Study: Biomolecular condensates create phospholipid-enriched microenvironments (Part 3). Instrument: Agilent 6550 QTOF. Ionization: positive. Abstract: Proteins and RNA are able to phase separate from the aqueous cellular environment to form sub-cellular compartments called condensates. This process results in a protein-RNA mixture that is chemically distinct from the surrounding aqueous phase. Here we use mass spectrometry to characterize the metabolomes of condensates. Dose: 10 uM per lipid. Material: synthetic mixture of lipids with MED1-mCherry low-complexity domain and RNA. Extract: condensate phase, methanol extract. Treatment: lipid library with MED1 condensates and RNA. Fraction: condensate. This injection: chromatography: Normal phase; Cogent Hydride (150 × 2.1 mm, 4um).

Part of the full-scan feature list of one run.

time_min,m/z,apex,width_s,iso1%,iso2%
25.88,660.144,2.4e3,7,-,-
25.89,187.071,1.8e4,14,-,-
25.89,195.100,1.7e4,56,-,-
25.89,261.107,1.2e4,13,-,-
25.89,189.086,1.0e4,13,-,-
25.89,119.087,8.8e3,42,-,-
25.89,349.306,6.8e3,32,-,-
25.89,201.110,6.2e3,12,-,-
25.89,462.115,5.7e3,12,-,-
25.89,167.070,4.9e3,13,-,-
25.89,415.244,4.5e3,29,-,-
25.89,697.098,4.4e3,9,-,-
25.89,683.083,4.3e3,11,-,-
25.89,249.149,4.1e3,9,-,-
25.89,247.094,4.1e3,7,-,-
25.89,187.131,4.0e3,23,-,-
25.89,385.130,3.9e3,23,-,-
25.89,341.276,3.2e3,24,-,-
25.89,359.223,3.0e3,16,-,-
25.89,216.132,2.9e3,8,-,-
25.89,215.092,2.5e3,5,-,-
25.91,461.357,2.0e4,32,-,-
25.91,337.212,1.7e4,26,-,-
25.91,143.115,1.3e4,17,-,-
25.91,121.050,1.1e4,44,-,-
25.91,255.180,7.1e3,7,-,-
25.91,363.320,6.0e3,16,-,-
25.91,397.268,4.6e3,25,-,-
25.91,347.294,4.3e3,24,-,-
25.91,201.147,3.8e3,21,-,-
25.91,355.292,3.4e3,24,-,-
25.92,198.159,2.8e4,12,-,-
25.92,201.086,1.4e4,12,-,-
25.92,129.101,1.0e4,16,-,-
25.92,675.115,9.9e3,8,-,-
25.92,149.128,9.4e3,13,-,-
25.92,147.112,8.2e3,11,-,-
25.92,261.157,5.5e3,10,-,-
25.92,713.072,5.2e3,5,-,-
25.92,130.096,5.2e3,14,-,-
25.92,357.202,4.8e3,23,-,-
25.92,425.299,4.6e3,27,-,-
25.92,390.991,3.8e3,9,-,-
25.94,363.154,3.8e4,16,20,-
25.94,349.141,3.5e4,7,18,-
25.94,178.122,3.4e4,5,-,-
25.94,331.130,3.2e4,9,17,-
25.94,192.137,3.2e4,5,-,-
25.94,176.139,2.8e4,13,-,-
25.94,130.158,2.7e4,4,-,-
25.94,369.009,2.2e4,5,-,-
25.94,206.140,2.2e4,4,-,-
25.94,263.105,1.9e4,12,-,-
25.94,125.107,1.5e4,4,-,-
25.94,383.025,1.5e4,4,-,-
25.94,333.052,1.5e4,13,-,-
25.94,139.121,1.4e4,5,-,-
25.94,661.100,1.3e4,9,-,-
25.94,38.961,1.2e4,5,-,-
25.94,242.283,7.4e3,6,-,-
25.94,406.965,7.4e3,4,-,-
25.94,136.939,7.3e3,5,-,-
25.94,225.053,6.7e3,8,-,-
25.94,699.057,6.5e3,5,-,-
25.94,119.118,6.4e3,4,-,-
25.94,102.090,5.8e3,15,-,-
25.94,194.120,4.3e3,13,-,-
25.94,273.048,4.2e3,6,-,-
25.94,88.074,4.0e3,22,-,-
25.96,347.066,2.0e4,19,17,-
25.96,354.257,2.0e4,6,-,-
25.96,366.262,1.9e4,4,-,-
25.96,398.287,1.8e4,6,-,-
25.96,260.184,8.9e3,7,-,-
25.96,411.285,6.1e3,38,-,-
25.97,339.228,3.7e4,12,-,-
25.97,324.214,2.6e4,6,-,-
25.97,358.251,1.3e4,4,-,-
25.97,340.239,1.2e4,10,-,-
25.97,659.140,1.1e4,6,-,-
25.97,316.208,5.5e3,4,-,-
25.99,357.241,2.2e4,13,-,-
25.99,271.204,2.2e4,8,-,-
25.99,158.167,1.9e4,6,-,-
25.99,645.125,1.3e4,14,-,-
25.99,337.207,9.0e3,10,-,-
25.99,250.182,8.8e3,10,-,-
26.01,241.207,2.9e4,10,-,-
26.01,331.124,2.6e4,10,-,-
26.01,259.193,1.8e4,14,-,-
26.01,123.075,1.2e4,10,-,-
26.01,281.243,1.1e4,9,-,-
26.01,253.240,9.3e3,5,-,-
26.01,199.127,7.7e3,10,-,-
26.01,169.116,7.3e3,8,-,-
26.01,153.050,7.2e3,7,-,-
26.01,260.147,6.1e3,5,-,-
26.02,204.108,3.3e4,10,-,-
26.02,247.200,1.3e4,10,-,-
26.02,281.169,1.3e4,11,-,-
26.02,256.185,1.3e4,10,-,-
26.02,111.075,1.1e4,9,-,-
26.02,281.204,1.1e4,10,-,-
26.02,239.227,9.2e3,10,-,-
26.02,247.162,8.7e3,10,-,-
26.02,335.142,8.2e3,8,-,-
26.02,316.167,6.6e3,6,-,-
26.04,224.122,3.0e4,10,-,-
26.04,347.177,2.6e4,12,-,-
26.04,213.143,2.3e4,10,-,-
26.04,205.080,2.2e4,10,-,-
26.04,187.090,2.0e4,10,-,-
26.04,197.075,1.9e4,10,-,-
26.04,269.241,1.9e4,10,-,-
26.04,213.106,1.3e4,10,-,-
26.04,258.170,1.3e4,10,-,-
26.04,242.170,1.2e4,10,-,-
26.04,167.101,1.1e4,10,-,-
26.04,268.222,1.1e4,10,-,-
26.04,211.126,1.1e4,10,-,-
26.04,347.008,6.9e3,7,-,-
26.06,342.221,2.7e4,10,-,-
26.06,138.086,2.7e4,10,-,-
26.06,210.187,2.4e4,10,-,-
26.06,205.153,2.3e4,13,-,-
26.06,181.044,2.1e4,10,-,-
26.06,289.243,1.6e4,11,-,-
26.06,310.119,1.4e4,10,-,-
26.06,265.208,1.2e4,10,-,-
26.06,217.116,1.1e4,10,-,-
26.06,251.122,1.1e4,10,-,-
26.06,215.157,1.0e4,10,-,-
26.06,102.086,1.0e4,10,-,-
26.06,331.182,9.9e3,9,-,-
26.06,232.149,9.8e3,10,-,-
26.06,279.224,9.7e3,10,-,-
26.06,269.201,9.5e3,10,-,-
26.06,243.163,9.3e3,8,-,-
26.06,255.187,8.1e3,10,-,-
26.06,190.102,8.1e3,9,-,-
26.06,207.096,7.8e3,10,-,-
26.06,327.073,7.7e3,10,-,-
26.06,183.132,7.4e3,8,-,-
26.07,275.249,1.1e4,10,-,-
26.07,241.143,8.9e3,15,-,-
26.07,305.262,7.8e3,8,-,-
26.09,141.085,3.6e4,10,-,-
26.09,295.098,3.5e4,10,-,-
26.09,195.096,3.3e4,10,-,-
26.09,265.247,3.3e4,10,-,-
26.09,163.033,3.3e4,10,-,-
26.09,160.055,3.2e4,10,-,-
26.09,155.064,3.1e4,10,-,-
26.09,323.128,3.0e4,12,-,-
26.09,107.043,2.8e4,10,-,-
26.09,299.156,2.7e4,10,-,-
26.09,227.154,2.5e4,13,-,-
26.09,331.094,2.4e4,9,-,-
26.09,247.125,2.3e4,10,-,-
26.09,333.161,2.3e4,11,-,-
26.09,255.226,2.2e4,10,-,-
26.09,183.096,2.1e4,10,-,-
26.09,213.179,2.0e4,10,-,-
26.09,191.100,1.9e4,10,-,-
26.09,207.168,1.7e4,10,-,-
26.09,175.105,1.7e4,10,-,-
26.09,189.082,1.6e4,9,-,-
26.09,314.090,1.6e4,10,-,-
26.09,287.230,1.6e4,11,-,-
26.09,155.101,1.5e4,9,-,-
26.09,273.214,1.5e4,12,-,-
26.09,210.115,1.5e4,10,-,-
26.09,109.095,1.4e4,10,-,-
26.09,132.060,1.4e4,10,-,-
26.09,283.260,1.4e4,10,-,-
26.09,201.082,1.3e4,10,-,-
26.09,253.209,1.3e4,10,-,-
26.09,275.230,1.3e4,10,-,-
26.09,177.122,1.3e4,10,-,-
26.09,254.141,1.2e4,9,-,-
26.09,229.082,1.2e4,13,-,-
26.09,181.153,1.1e4,10,-,-
26.09,275.159,1.1e4,10,-,-
26.09,228.226,1.1e4,10,-,-
26.09,249.141,1.1e4,9,-,-
26.09,177.050,9.9e3,10,-,-
26.09,121.058,9.4e3,10,-,-
26.09,303.262,8.9e3,8,-,-
26.09,217.152,8.9e3,8,-,-
26.09,241.173,8.2e3,7,-,-
26.09,280.190,8.2e3,10,-,-
26.09,143.075,6.7e3,7,-,-
26.11,215.122,3.6e4,10,-,-
26.11,269.169,3.3e4,10,-,-
26.11,219.168,3.1e4,10,-,-
26.11,285.164,2.7e4,10,-,-
26.11,227.195,2.5e4,10,-,-
26.11,313.189,2.5e4,11,-,-
26.11,239.121,2.4e4,10,-,-
26.11,255.153,2.1e4,10,-,-
